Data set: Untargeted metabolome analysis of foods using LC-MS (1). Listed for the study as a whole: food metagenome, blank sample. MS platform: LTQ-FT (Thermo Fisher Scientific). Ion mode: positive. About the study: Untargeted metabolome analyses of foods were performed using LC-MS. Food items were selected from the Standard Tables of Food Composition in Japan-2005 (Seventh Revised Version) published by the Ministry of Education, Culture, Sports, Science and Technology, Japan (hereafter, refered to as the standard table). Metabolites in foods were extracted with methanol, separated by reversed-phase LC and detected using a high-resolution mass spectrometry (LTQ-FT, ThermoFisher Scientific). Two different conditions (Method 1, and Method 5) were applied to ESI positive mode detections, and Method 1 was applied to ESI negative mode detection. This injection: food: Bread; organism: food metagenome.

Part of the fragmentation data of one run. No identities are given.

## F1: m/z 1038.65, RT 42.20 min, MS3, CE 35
1021.579 <535> | 1020.565 <421> | 1003.764 <158> |
891.654 <575> | 825.676 <121> | 776.613 <169> |
719.526 <1000> | 691.575 <144> | 677.534 <118> |
535.478 <156>

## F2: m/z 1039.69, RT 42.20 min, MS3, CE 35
1022.815 <409> | 1021.879 <692> | 892.585 <338> |
874.496 <108> | 777.503 <117> | 730.364 <228> |
720.536 <1000> | 719.559 <272> | 717.988 <122> |
460.391 <138>

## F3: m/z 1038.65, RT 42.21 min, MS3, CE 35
1021.754 <755> | 1020.926 <1000> | 978.513 <156> |
891.723 <535> | 825.630 <167> | 776.564 <193> |
729.468 <266> | 719.666 <646> | 691.600 <179> |
677.412 <194>

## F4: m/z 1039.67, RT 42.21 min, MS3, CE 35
1022.576 <974> | 1021.660 <1000> | 892.576 <432> |
875.558 <268> | 777.719 <443> | 776.750 <552> |
720.717 <918> | 719.930 <447> | 703.674 <421> |
547.478 <306>

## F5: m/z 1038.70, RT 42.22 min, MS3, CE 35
1021.625 <1000> | 1020.594 <417> | 1004.805 <117> |
891.629 <583> | 825.575 <145> | 776.563 <263> |
719.550 <771> | 691.649 <123> | 677.353 <219> |
650.542 <132>

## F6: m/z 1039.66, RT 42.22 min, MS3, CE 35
1022.682 <1000> | 1021.683 <705> | 1005.502 <240> |
892.621 <869> | 891.829 <563> | 730.538 <236> |
720.510 <913> | 703.790 <255> | 677.537 <277> |
675.771 <245>

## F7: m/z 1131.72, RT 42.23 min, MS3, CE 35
1103.722 <1000> | 984.716 <25> | 830.552 <34>

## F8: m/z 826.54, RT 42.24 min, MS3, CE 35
809.323 <523> | 808.538 <537> | 730.800 <175> |
729.625 <1000> | 711.651 <593> | 694.676 <195> |
683.419 <284> | 666.628 <154> | 573.413 <363> |
410.169 <313>

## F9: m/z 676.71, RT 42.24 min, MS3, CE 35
644.267 <55> | 643.617 <1000> | 637.604 <168> |
634.300 <23> | 578.300 <38> | 493.609 <42> |
476.382 <20>

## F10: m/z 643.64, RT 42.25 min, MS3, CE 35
631.727 <1000> | 621.143 <290> | 585.512 <764> |
573.506 <281> | 498.435 <268> | 363.629 <383> |
342.788 <292> | 339.138 <295> | 315.088 <248> |
267.109 <345>

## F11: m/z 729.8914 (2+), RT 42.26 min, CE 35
1168.754 <173> | 1167.691 <354> | 1139.613 <163> |
1039.749 <371> | 1038.657 <1000> | 842.539 <234> |
712.478 <195> | 672.419 <323> | 476.393 <176> |
421.171 <257>

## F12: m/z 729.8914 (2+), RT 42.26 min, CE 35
1167.668 <378> | 1039.702 <495> | 1038.696 <1000> |
842.581 <332> | 787.447 <228> | 712.482 <341> |
672.564 <298> | 584.546 <214> | 421.144 <355> |
292.145 <209>

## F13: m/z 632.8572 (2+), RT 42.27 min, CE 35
1132.615 <386> | 1131.635 <1000> | 830.534 <442> |
826.548 <681> | 769.542 <558> | 674.296 <258> |
573.431 <447> | 566.395 <190> | 478.208 <304> |
470.242 <203>

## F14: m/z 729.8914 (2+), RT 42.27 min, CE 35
1168.796 <223> | 1167.686 <384> | 1040.733 <191> |
1039.690 <599> | 1038.683 <1000> | 842.591 <409> |
712.699 <321> | 672.465 <287> | 476.367 <194> |
421.205 <393>

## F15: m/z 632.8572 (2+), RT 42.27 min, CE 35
1132.657 <512> | 1131.632 <1000> | 830.573 <415> |
827.538 <331> | 826.538 <637> | 769.474 <538> |
573.424 <370> | 566.481 <303> | 478.211 <360> |
470.491 <366>

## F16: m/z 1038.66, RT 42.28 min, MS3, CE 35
1021.745 <449> | 1020.804 <689> | 891.570 <606> |
776.625 <181> | 731.550 <142> | 720.453 <167> |
719.503 <1000> | 691.413 <146> | 563.596 <169> |
393.319 <142>

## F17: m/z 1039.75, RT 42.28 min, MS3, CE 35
1023.041 <152> | 1022.335 <514> | 1021.516 <659> |
1005.668 <232> | 892.718 <1000> | 730.682 <356> |
720.497 <716> | 677.340 <405> | 565.114 <153> |
538.932 <217>

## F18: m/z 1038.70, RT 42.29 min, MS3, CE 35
1021.623 <861> | 1020.714 <910> | 922.552 <161> |
891.480 <657> | 874.651 <229> | 748.782 <173> |
729.504 <257> | 719.597 <1000> | 695.651 <174> |
677.565 <171>

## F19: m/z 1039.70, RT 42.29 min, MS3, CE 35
1022.511 <784> | 1021.861 <436> | 1021.155 <699> |
1005.550 <410> | 979.551 <699> | 892.148 <718> |
843.746 <358> | 720.447 <1000> | 719.605 <384> |
675.685 <501>

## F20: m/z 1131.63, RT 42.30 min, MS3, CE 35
1103.786 <1000> | 848.642 <34>

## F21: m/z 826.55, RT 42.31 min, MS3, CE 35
809.584 <660> | 808.576 <954> | 730.613 <184> |
729.561 <1000> | 711.538 <705> | 694.516 <453> |
672.533 <184> | 667.471 <204> | 439.463 <139> |
410.417 <417>

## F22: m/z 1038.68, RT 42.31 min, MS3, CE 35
1021.696 <1000> | 1020.627 <693> | 891.782 <349> |
776.456 <237> | 729.537 <533> | 719.571 <867> |
712.454 <211> | 702.466 <187> | 691.404 <240> |
393.491 <211>

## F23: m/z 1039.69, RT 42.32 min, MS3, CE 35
1022.771 <1000> | 1021.453 <554> | 892.642 <599> |
891.783 <649> | 777.600 <440> | 720.745 <335> |
719.998 <565> | 719.232 <325> | 678.244 <307> |
563.280 <309>

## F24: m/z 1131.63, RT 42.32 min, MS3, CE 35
1114.854 <28> | 1103.704 <1000> | 1087.759 <43> |
848.483 <27> | 830.543 <131>

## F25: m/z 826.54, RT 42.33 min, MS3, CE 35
809.472 <431> | 808.529 <205> | 730.432 <135> |
729.530 <1000> | 712.469 <224> | 711.469 <591> |
694.373 <218> | 666.492 <227> | 556.506 <277> |
410.373 <205>

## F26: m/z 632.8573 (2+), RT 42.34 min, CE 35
1132.683 <377> | 1131.672 <1000> | 830.555 <377> |
826.527 <678> | 769.491 <474> | 674.199 <201> |
575.441 <205> | 573.377 <360> | 478.246 <326> |
470.332 <179>

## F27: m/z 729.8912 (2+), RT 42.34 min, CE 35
1168.720 <188> | 1167.754 <344> | 1039.660 <542> |
1038.711 <1000> | 842.555 <313> | 787.417 <221> |
712.645 <312> | 672.465 <268> | 476.264 <184> |
421.162 <271>

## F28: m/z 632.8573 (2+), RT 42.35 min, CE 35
1132.684 <635> | 1131.678 <1000> | 830.493 <384> |
827.525 <348> | 826.511 <574> | 769.490 <515> |
674.211 <311> | 575.599 <438> | 573.389 <552> |
478.225 <309>

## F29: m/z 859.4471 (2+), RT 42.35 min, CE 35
1668.315 <46> | 1135.574 <36> | 967.535 <33> |
848.296 <34> | 841.506 <65> | 832.472 <1000> |
823.541 <81> | 817.526 <300> | 778.534 <56> |
774.969 <55>

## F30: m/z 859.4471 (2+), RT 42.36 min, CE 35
841.579 <79> | 833.915 <25> | 832.683 <1000> |
823.627 <85> | 817.649 <240> | 778.637 <50> |
775.298 <25>

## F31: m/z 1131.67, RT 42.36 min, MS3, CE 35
1103.730 <1000> | 1087.695 <37> | 830.588 <26>

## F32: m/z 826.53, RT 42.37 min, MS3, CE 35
809.712 <427> | 808.673 <604> | 729.523 <1000> |
712.550 <122> | 711.560 <399> | 694.551 <353> |
666.506 <170> | 573.629 <277> | 417.457 <88> |
410.349 <423>

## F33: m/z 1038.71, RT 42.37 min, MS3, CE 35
1021.739 <955> | 1020.515 <1000> | 891.743 <729> |
842.688 <253> | 776.641 <233> | 748.590 <281> |
720.737 <211> | 719.658 <387> | 702.496 <453> |
668.497 <172>

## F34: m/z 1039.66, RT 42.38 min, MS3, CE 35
1022.777 <632> | 1021.585 <847> | 994.846 <398> |
925.512 <478> | 892.791 <1000> | 891.457 <323> |
783.608 <482> | 720.692 <804> | 719.708 <705> |
702.410 <494>

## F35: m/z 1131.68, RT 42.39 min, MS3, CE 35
1103.775 <1000> | 830.569 <49>

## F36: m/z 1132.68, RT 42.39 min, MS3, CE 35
1104.763 <1000> | 1103.815 <227> | 1088.963 <35> |
985.983 <43> | 831.587 <107> | 830.897 <39> |
808.172 <26> | 712.389 <26> | 646.539 <36>

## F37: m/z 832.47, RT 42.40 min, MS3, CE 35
826.594 <106> | 823.613 <161> | 814.886 <380> |
808.918 <118> | 774.963 <1000> | 765.984 <377> |
725.153 <150> | 529.360 <217> | 511.314 <183> |
400.219 <154>

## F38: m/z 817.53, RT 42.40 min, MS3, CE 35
809.110 <120> | 780.281 <215> | 769.602 <280> |
760.982 <116> | 759.902 <1000> | 695.318 <254> |
663.437 <106> | 573.359 <156> | 499.173 <262> |
370.335 <125>

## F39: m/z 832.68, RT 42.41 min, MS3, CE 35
826.467 <152> | 823.771 <157> | 775.077 <1000> |
769.539 <157> | 766.076 <344> | 725.267 <171> |
707.262 <136> | 529.245 <341> | 511.177 <182> |
382.252 <109>

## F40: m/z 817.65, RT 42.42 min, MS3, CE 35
769.393 <64> | 759.959 <1000> | 750.914 <65> |
746.210 <55> | 743.675 <64> | 695.288 <211> |
686.671 <50> | 573.517 <123> | 499.287 <409> |
369.947 <55>

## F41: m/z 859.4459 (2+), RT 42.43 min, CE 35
1061.100 <52> | 887.044 <61> | 844.679 <67> |
841.442 <67> | 832.539 <1000> | 826.875 <63> |
823.711 <95> | 817.502 <193> | 815.059 <49> |
775.299 <50>

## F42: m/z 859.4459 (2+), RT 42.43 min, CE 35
841.601 <55> | 833.794 <22> | 832.684 <1000> |
823.688 <61> | 817.656 <221> | 778.706 <49> |
775.100 <32>

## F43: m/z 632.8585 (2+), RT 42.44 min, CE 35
1132.628 <623> | 1131.651 <1000> | 830.539 <364> |
827.624 <239> | 826.530 <740> | 769.504 <502> |
674.224 <327> | 573.423 <409> | 478.240 <317> |
470.322 <236>

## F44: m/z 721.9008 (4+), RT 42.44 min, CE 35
1960.355 <207> | 1918.496 <246> | 1910.729 <271> |
1790.590 <161> | 889.355 <746> | 851.803 <226> |
781.308 <1000> | 743.544 <91> | 713.430 <93> |
667.088 <87>

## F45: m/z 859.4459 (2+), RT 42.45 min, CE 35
950.213 <21> | 841.715 <85> | 833.088 <1000> |
832.465 <557> | 823.723 <95> | 818.748 <24> |
817.813 <323> | 778.634 <70> | 775.318 <39>

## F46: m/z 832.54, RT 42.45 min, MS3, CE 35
776.726 <123> | 774.926 <1000> | 769.574 <155> |
766.020 <502> | 725.338 <177> | 711.426 <149> |
573.522 <142> | 529.316 <362> | 511.144 <136> |
400.141 <168>

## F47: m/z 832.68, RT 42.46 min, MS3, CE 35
823.797 <380> | 814.782 <301> | 775.107 <1000> |
769.578 <315> | 766.022 <431> | 573.551 <208> |
529.272 <309> | 511.280 <227> | 400.259 <187> |
382.208 <174>

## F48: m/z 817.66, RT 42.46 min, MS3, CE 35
808.940 <162> | 769.675 <104> | 760.071 <1000> |
751.574 <79> | 746.246 <78> | 695.545 <71> |
694.913 <79> | 573.601 <125> | 499.265 <290> |
370.081 <151>

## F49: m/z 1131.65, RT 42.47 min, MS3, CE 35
1128.314 <22> | 1114.858 <23> | 1103.656 <1000> |
1087.684 <28> | 984.897 <55> | 968.941 <32> |
848.941 <47> | 830.795 <59> | 802.690 <30> |
733.467 <36>

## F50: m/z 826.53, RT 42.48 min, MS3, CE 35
809.379 <491> | 808.508 <424> | 792.392 <492> |
730.596 <670> | 729.565 <1000> | 711.510 <384> |
694.664 <562> | 683.519 <345> | 465.345 <343> |
410.291 <536>

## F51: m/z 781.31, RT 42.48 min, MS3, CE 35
772.146 <30> | 743.513 <1000> | 737.554 <42> |
734.092 <184> | 710.616 <85> | 693.111 <40> |
672.596 <37>

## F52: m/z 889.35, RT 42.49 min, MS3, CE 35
875.130 <150> | 863.482 <140> | 851.450 <1000> |
846.268 <120> | 796.917 <102> | 781.413 <107> |
743.552 <142> | 570.682 <85> | 438.461 <105> |
345.425 <100>

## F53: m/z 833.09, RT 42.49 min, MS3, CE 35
826.592 <153> | 824.130 <227> | 775.210 <1000> |
769.442 <185> | 766.194 <433> | 726.446 <117> |
725.385 <208> | 573.422 <149> | 529.307 <299> |
511.008 <197>

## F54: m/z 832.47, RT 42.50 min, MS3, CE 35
815.014 <213> | 783.907 <246> | 775.490 <1000> |
769.481 <264> | 761.369 <229> | 726.440 <239> |
712.660 <183> | 573.465 <305> | 529.235 <586> |
483.269 <218>

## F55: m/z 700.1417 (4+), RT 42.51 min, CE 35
1992.038 <28> | 1967.076 <43> | 889.400 <533> |
851.696 <307> | 791.485 <22> | 781.316 <1000> |
743.675 <87> | 667.418 <213> | 660.443 <40> |
457.375 <86>

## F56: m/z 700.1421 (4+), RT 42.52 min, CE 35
889.437 <514> | 851.721 <361> | 791.366 <27> |
781.412 <1000> | 743.642 <100> | 667.395 <243> |
660.404 <36> | 457.345 <85>

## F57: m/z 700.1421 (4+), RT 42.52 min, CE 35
1997.823 <322> | 1994.578 <184> | 1985.786 <68> |
1978.887 <246> | 889.364 <558> | 851.579 <356> |
781.207 <1000> | 743.608 <95> | 667.197 <262> |
457.359 <88>

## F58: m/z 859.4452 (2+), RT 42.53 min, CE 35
992.362 <182> | 966.748 <170> | 958.183 <169> |
950.121 <674> | 848.206 <219> | 832.437 <1000> |
830.414 <221> | 809.184 <176> | 782.748 <181> |
764.928 <202>

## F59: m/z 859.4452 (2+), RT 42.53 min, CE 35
992.540 <113> | 968.092 <91> | 841.423 <85> |
832.573 <1000> | 823.560 <39> | 817.582 <215> |
793.025 <40> | 786.450 <34> | 778.495 <44> |
774.972 <37>

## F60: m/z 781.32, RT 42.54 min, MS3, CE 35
771.936 <67> | 743.618 <1000> | 737.635 <38> |
734.359 <133> | 710.685 <127> | 691.690 <31>
